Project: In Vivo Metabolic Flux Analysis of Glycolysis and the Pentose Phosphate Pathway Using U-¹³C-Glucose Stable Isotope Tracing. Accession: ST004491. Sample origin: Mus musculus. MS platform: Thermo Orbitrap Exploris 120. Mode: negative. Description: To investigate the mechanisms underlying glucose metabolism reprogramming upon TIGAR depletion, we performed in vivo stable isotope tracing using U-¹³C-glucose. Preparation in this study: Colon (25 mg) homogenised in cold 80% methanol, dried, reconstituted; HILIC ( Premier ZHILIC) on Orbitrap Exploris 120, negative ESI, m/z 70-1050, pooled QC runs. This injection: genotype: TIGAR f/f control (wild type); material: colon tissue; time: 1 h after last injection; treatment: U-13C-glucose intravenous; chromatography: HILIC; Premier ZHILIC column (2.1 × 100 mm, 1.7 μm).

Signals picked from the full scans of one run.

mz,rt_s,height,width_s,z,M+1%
666.143,292,1.0e6,2,1,19
881.198,292,7.5e5,2,1,27
114.056,292,6.6e5,1,-,-
859.216,292,6.5e5,2,1,31
903.181,292,6.4e5,2,1,20
202.079,292,6.1e5,4,-,-
111.009,292,4.0e5,7,1,14
925.162,292,3.9e5,3,1,28
682.117,292,3.3e5,2,1,19
277.953,292,2.5e5,2,-,-
701.078,292,2.5e5,2,1,39
215.046,292,2.5e5,3,-,-
897.172,292,2.4e5,2,1,28
688.124,292,1.4e6,3,1,17
243.028,292,1.4e6,2,1,10
230.997,292,1.2e6,1,-,-
152.996,292,1.2e6,2,1,6
78.959,292,7.3e5,3,-,-
458.083,292,4.5e5,2,1,18
919.154,292,3.9e5,2,1,37
203.087,292,3.8e5,3,-,-
549.064,292,3.3e5,3,1,16
167.046,292,2.5e5,2,-,-
88.040,292,2.4e5,8,-,-
608.150,292,2.1e5,3,1,30
133.014,293,1.1e6,3,-,-
704.098,293,8.6e5,3,1,18
89.024,293,8.3e5,2,-,-
452.090,293,7.2e5,3,1,25
115.004,293,4.7e5,4,-,-
941.136,293,3.6e5,3,-,-
85.004,293,2.8e5,2,-,-
480.065,293,2.5e5,2,1,19
171.006,293,1.8e5,3,-,-
535.084,293,3.5e5,30,-,-
201.071,293,2.1e5,4,-,-
473.068,293,1.8e5,4,-,-
556.165,293,2.8e5,4,-,-
209.155,293,2.2e5,21,-,-
759.244,293,1.8e5,1,-,-
299.026,293,1.0e6,4,-,-
239.115,293,5.0e5,3,1,10
296.099,293,1.7e5,2,-,-
146.966,294,3.2e5,2,-,-
131.035,294,1.9e5,3,-,-
445.131,294,1.9e5,3,-,-
288.120,295,1.0e6,4,1,29
99.009,295,3.3e5,4,-,-
87.009,295,4.2e5,1,-,-
310.102,295,3.4e5,3,1,34
117.929,295,3.4e5,2,1,9
154.062,296,2.8e5,5,-,-
116.035,296,1.9e5,3,-,-
324.094,296,1.0e6,3,1,13
236.078,296,1.7e5,3,1,12
87.009,296,4.0e5,4,-,-
143.991,296,1.8e5,4,-,-
172.958,297,3.9e5,4,-,-
191.020,297,3.8e5,1,-,-
305.023,298,1.8e5,8,-,-
146.966,298,5.1e5,6,-,-
191.020,298,3.9e5,2,-,-
141.017,299,1.3e6,11,1,5
192.911,299,2.0e5,2,-,-
232.925,299,1.9e5,8,-,-
172.958,299,4.0e5,4,-,-
168.989,299,2.3e5,2,-,-
136.892,299,2.1e5,2,-,-
196.994,299,2.0e5,9,-,-
301.152,300,3.9e5,3,1,14
147.030,300,4.7e5,2,-,-
117.929,300,3.9e5,3,-,-
154.947,300,5.6e5,9,-,-
272.883,301,7.1e5,9,-,-
168.034,301,2.6e5,2,-,-
147.030,301,5.6e5,1,-,-
117.929,301,3.6e5,2,-,-
154.062,301,3.3e5,3,-,-
111.009,301,2.3e5,4,-,-
195.906,302,5.7e5,10,1,9
448.017,302,2.2e5,2,-,-
192.911,302,2.1e5,3,-,-
350.040,302,5.9e5,2,1,13
321.130,302,2.5e5,2,-,-
679.106,302,2.5e5,2,1,27
88.040,302,2.2e5,5,-,-
432.043,302,2.1e5,2,-,-
133.014,302,1.2e6,2,-,-
87.009,302,8.4e5,2,-,-
366.014,302,4.2e5,2,1,17
686.099,302,3.0e5,2,1,25
245.114,302,2.5e5,2,1,16
695.080,302,2.3e5,2,1,28
129.019,303,8.7e5,6,-,-
344.032,303,8.5e5,3,1,15
136.892,303,4.9e5,3,-,-
673.099,303,3.3e5,2,1,29
307.075,303,6.6e5,3,-,-
657.125,303,5.3e5,2,1,31
651.117,303,5.0e5,2,1,30
128.035,303,4.6e5,7,-,-
697.104,303,4.5e5,5,1,44
160.007,303,4.2e5,3,-,-
143.046,303,3.9e5,3,-,-
307.980,303,3.6e5,3,-,-
613.160,303,3.4e5,2,1,27
133.014,303,1.4e6,1,-,-
254.078,303,1.0e6,3,1,14
309.087,303,6.9e5,3,1,29
192.023,303,6.4e5,1,-,-
177.034,303,3.5e5,2,-,-
210.088,303,2.9e5,2,-,-
134.047,303,2.8e5,4,-,-
334.072,303,2.6e5,2,-,-
404.007,303,2.3e5,3,-,-
326.991,303,2.0e5,3,-,-
270.082,303,1.7e5,2,-,-
982.205,303,3.0e5,2,1,46
713.078,303,3.0e5,4,1,40
112.052,304,7.0e5,12,-,-
691.096,304,6.3e5,4,1,34
203.087,304,6.0e5,2,-,-
286.986,304,2.5e5,3,-,-
147.030,304,7.9e5,6,-,-
89.024,304,7.7e5,12,-,-
168.989,304,2.9e5,5,-,-
574.156,304,2.0e5,2,-,-
74.025,304,2.0e5,5,-,-
129.019,304,1.0e6,2,-,-
72.571,304,8.6e5,2,-,-
676.125,304,5.4e5,3,1,29
1022.185,304,4.9e5,3,1,53
366.997,304,2.7e5,4,-,-
72.683,304,1.9e5,2,-,-
658.156,304,1.7e5,2,-,-
1000.203,304,2.8e5,2,1,55
1038.157,304,1.7e5,3,1,61
133.014,305,1.1e6,1,-,-
538.083,305,1.1e6,3,1,18
347.053,305,9.8e5,3,-,-
77.014,305,6.9e5,2,-,-
443.987,305,6.1e5,2,1,15
85.029,305,5.7e5,5,1,10
349.066,305,4.0e5,3,-,-
351.072,305,2.9e5,3,-,-
556.094,305,2.5e5,2,-,-
698.135,305,2.1e5,2,-,-
134.047,305,6.4e5,6,1,8
665.140,305,5.9e5,2,1,27
1040.182,305,5.4e5,2,1,39
523.958,305,4.5e5,2,1,23
424.033,305,3.9e5,4,1,14
731.075,305,8.0e5,3,1,31
418.002,305,4.2e5,2,-,-
651.141,305,3.5e5,3,1,35
753.057,305,2.5e5,2,-,-
350.069,305,2.3e5,4,-,-
444.024,305,1.9e5,4,-,-
413.081,305,1.8e5,5,-,-
99.045,305,1.7e5,2,-,-
428.059,306,1.4e6,4,1,19
161.046,306,6.7e5,3,1,10
444.033,306,3.5e5,4,1,19
406.022,306,2.9e5,3,-,-
737.083,306,2.7e5,2,1,33
89.024,306,8.2e5,3,-,-
368.038,306,4.2e5,4,-,-
272.883,306,3.8e5,3,-,-
450.041,306,3.5e5,3,-,-
466.015,306,3.0e5,3,-,-
431.033,306,2.1e5,3,-,-
404.014,306,1.9e5,2,-,-
112.052,306,6.3e5,2,-,-
245.971,306,3.4e5,2,-,-
176.895,306,2.0e5,2,-,-
133.014,307,1.3e6,5,-,-
146.046,307,6.5e5,1,-,-
304.079,307,4.7e5,6,-,-
188.962,307,2.8e5,1,-,-
830.100,307,2.7e5,2,1,40
120.032,307,2.3e5,48,-,-
403.556,307,1.3e6,3,2,33
480.030,307,7.7e5,2,1,14
273.120,307,4.5e5,3,-,-
808.119,307,1.1e6,3,1,31
194.900,307,8.2e5,1,-,-
496.004,307,2.8e5,2,-,-
518.015,307,2.4e5,2,-,-
614.005,307,1.8e5,2,-,-
335.075,307,1.7e5,2,-,-
190.952,308,1.1e6,1,-,-
208.916,308,2.6e5,2,-,-
86.011,308,2.0e5,1,-,-
1009.164,308,5.0e5,3,1,44
265.934,308,4.1e5,3,-,-
562.036,308,3.0e5,3,1,31
684.084,308,2.4e5,3,1,36
124.007,308,1.8e5,4,-,-
222.978,308,1.3e6,2,-,-
212.934,308,5.2e5,3,-,-
760.079,308,2.8e5,3,-,-
394.908,308,1.9e5,3,-,-
188.963,309,1.3e6,2,-,-
382.870,309,1.0e6,2,1,19
244.960,309,7.3e5,3,-,-
436.893,309,4.5e5,2,-,-
306.981,309,4.2e5,2,-,-
969.186,309,3.3e5,3,1,44
283.944,309,2.9e5,3,-,-
674.028,309,2.6e5,3,-,-
393.018,309,2.3e5,3,-,-
358.916,309,2.3e5,2,-,-
470.909,309,2.2e5,2,-,-
346.908,309,1.7e5,3,-,-
194.900,309,9.2e5,3,-,-
652.046,309,9.2e5,2,1,24
147.030,309,8.6e5,2,-,-
86.011,309,5.4e5,2,-,-
908.070,309,4.1e5,3,1,39
208.916,309,3.7e5,2,-,-
930.051,309,3.3e5,3,1,33
924.042,309,3.2e5,3,1,34
73.567,309,2.6e5,3,-,-
260.934,309,2.4e5,3,-,-
284.941,309,1.8e5,3,-,-
89.024,309,9.3e5,6,-,-
812.050,309,5.7e5,3,-,-
198.893,309,5.2e5,4,-,-
180.900,309,5.0e5,5,-,-
344.968,309,2.8e5,3,-,-
96.970,309,2.4e5,5,-,-
946.025,309,2.4e5,3,-,-
425.081,309,2.4e5,2,-,-
453.102,309,2.3e5,3,-,-
212.909,309,2.1e5,4,-,-
545.070,309,2.0e5,2,-,-
172.941,309,1.7e5,2,-,-
342.911,309,1.3e6,3,-,-
211.911,309,7.2e5,4,1,17
270.877,309,4.8e5,7,-,-
266.931,309,3.1e5,3,-,-
299.036,309,2.7e5,3,-,-
250.918,309,2.7e5,4,-,-
176.890,309,2.5e5,5,-,-
152.002,309,1.8e5,2,-,-
149.056,310,8.1e5,1,-,-
179.884,310,4.8e5,4,-,-
330.077,310,2.7e5,2,-,-
209.030,310,2.6e5,6,-,-
698.182,310,2.2e5,2,-,-
460.025,310,2.2e5,2,-,-
260.966,310,1.9e5,4,-,-
641.091,310,1.8e5,11,-,-
238.039,310,1.2e6,2,1,11
307.115,310,1.1e6,2,1,18
362.041,310,6.8e5,3,-,-
225.062,310,5.9e5,3,-,-
809.155,310,5.4e5,2,1,53
282.038,310,2.9e5,2,-,-
225.099,310,2.0e5,2,-,-
419.107,310,1.8e5,1,-,-
813.053,310,1.7e5,3,-,-
194.906,310,1.1e6,1,-,-
165.040,310,1.0e6,5,-,-
281.984,310,8.3e5,2,-,-
218.067,310,6.6e5,2,-,-
266.940,310,6.3e5,3,-,-
280.020,310,6.3e5,2,-,-
173.009,310,5.6e5,10,-,-
831.137,310,5.5e5,2,1,36
101.024,310,4.2e5,17,-,-
298.024,310,3.6e5,4,-,-
315.022,310,2.9e5,5,-,-
248.929,310,2.8e5,2,-,-
219.070,310,2.6e5,2,-,-
221.077,310,2.2e5,2,-,-
687.107,310,1.7e5,2,-,-
302.002,310,1.7e5,2,-,-
104.063,310,7.7e5,2,-,-
165.960,310,6.6e5,2,-,-
316.084,310,6.4e5,2,-,-
147.043,310,2.5e5,2,-,-
287.987,310,2.1e5,2,-,-
200.056,310,1.9e5,2,-,-
315.081,311,1.5e6,2,-,-
168.028,311,4.3e5,4,-,-
227.961,311,4.0e5,2,-,-
317.088,311,3.5e5,2,-,-
576.047,311,2.7e5,2,-,-
105.066,311,2.6e5,2,-,-
331.055,311,2.6e5,2,-,-
331.046,311,2.4e5,1,-,-
337.063,311,2.4e5,2,-,-
353.037,311,1.7e5,2,-,-
407.012,311,1.6e6,2,-,-
245.971,311,1.0e6,2,1,21
958.129,311,6.2e5,2,1,42
131.045,311,5.3e5,2,-,-
458.047,311,5.1e5,2,1,42
703.040,311,4.6e5,3,-,-
795.198,311,4.1e5,2,1,56
265.148,311,4.1e5,7,-,-
99.009,311,4.0e5,7,-,-
110.984,311,3.6e5,3,-,-
540.987,311,3.2e5,2,-,-
504.964,311,2.8e5,3,-,-
384.971,311,2.8e5,21,-,-
273.343,311,2.6e5,2,-,-
239.077,311,2.6e5,4,-,-
621.104,311,2.5e5,2,-,-
326.907,311,2.0e5,1,-,-
486.954,311,1.8e5,2,-,-
426.987,311,1.2e6,3,-,-
408.976,311,6.7e5,2,-,-
158.939,311,5.1e5,6,-,-
541.117,311,4.3e5,2,-,-
719.014,311,3.6e5,3,-,-
738.101,311,3.5e5,2,-,-
578.124,311,2.8e5,3,-,-
139.981,311,2.4e5,3,-,-
96.970,311,2.1e5,4,-,-
333.005,311,2.0e5,2,-,-
936.147,312,1.3e6,2,1,32
241.012,312,9.0e5,2,-,-
777.207,312,2.7e5,3,-,-
625.061,312,2.1e5,1,-,-
74.025,312,2.1e5,8,-,-
681.058,312,2.1e5,2,-,-
272.733,312,2.0e5,1,-,-
422.986,312,1.7e5,4,-,-
278.034,312,1.7e5,3,-,-
133.034,312,1.2e6,2,-,-
620.101,312,1.2e6,2,-,-
859.084,312,7.7e5,2,-,-
112.052,312,7.6e5,10,-,-
351.015,312,7.2e5,2,-,-
464.055,312,3.3e5,3,-,-
754.074,312,2.7e5,2,-,-
589.040,312,2.4e5,2,-,-
130.087,312,2.3e5,3,-,-
571.030,312,2.1e5,2,-,-
112.986,312,1.9e5,4,-,-
93.021,312,1.9e5,4,-,-
450.940,312,1.8e5,2,-,-
196.898,312,1.7e5,2,-,-
115.004,312,1.2e6,5,-,-
201.071,312,1.1e6,3,1,22
865.093,312,1.0e6,2,1,28
881.067,312,8.8e5,2,1,17
112.012,312,4.7e5,5,-,-
473.051,312,2.4e5,1,-,-
458.038,312,1.8e5,2,-,-
75.009,312,2.9e5,6,-,-
113.015,312,2.8e5,3,-,-
602.104,312,2.6e5,3,-,-
368.999,312,2.4e5,8,-,-
280.104,312,2.1e5,2,-,-
175.025,312,2.0e5,14,-,-
134.037,313,1.0e6,2,-,-
85.004,313,4.4e5,23,-,-
99.926,313,2.6e5,4,-,-
355.041,313,2.4e5,2,-,-
366.865,313,2.2e5,5,-,-
740.059,313,2.0e5,2,-,-
235.974,313,1.7e5,14,-,-
428.057,313,1.4e6,2,1,25
444.031,313,4.5e5,2,1,23
724.085,313,3.2e5,2,-,-
608.150,313,3.2e5,4,-,-
298.130,313,2.2e5,7,-,-
116.007,313,4.4e5,4,-,-
168.989,313,3.2e5,16,-,-
134.037,313,1.5e6,3,-,-
231.062,313,7.1e5,2,1,19
71.014,313,6.6e5,6,-,-
114.020,313,5.9e5,3,-,-
450.039,313,2.3e5,2,-,-
228.945,313,2.2e5,4,-,-
117.010,313,1.8e5,2,-,-
261.073,314,1.2e6,2,1,11
143.976,314,9.0e5,3,1,15
125.965,314,9.0e5,2,-,-
115.921,314,8.3e5,2,-,-
89.044,314,8.0e5,3,-,-
231.955,314,4.7e5,2,1,19
301.065,314,4.5e5,4,-,-
135.040,314,3.8e5,2,-,-
99.926,314,3.1e5,3,-,-
84.939,314,2.6e5,3,-,-
273.883,314,2.5e5,7,-,-
101.934,314,2.5e5,5,-,-
90.047,314,2.2e5,2,-,-
193.035,314,1.7e5,6,-,-
289.057,314,3.3e5,3,-,-
283.130,314,2.7e5,2,-,-
302.069,314,1.7e5,5,-,-
288.053,314,6.7e5,3,-,-
135.040,314,3.5e5,3,-,-
309.032,314,2.9e5,3,-,-
303.024,314,2.3e5,2,-,-
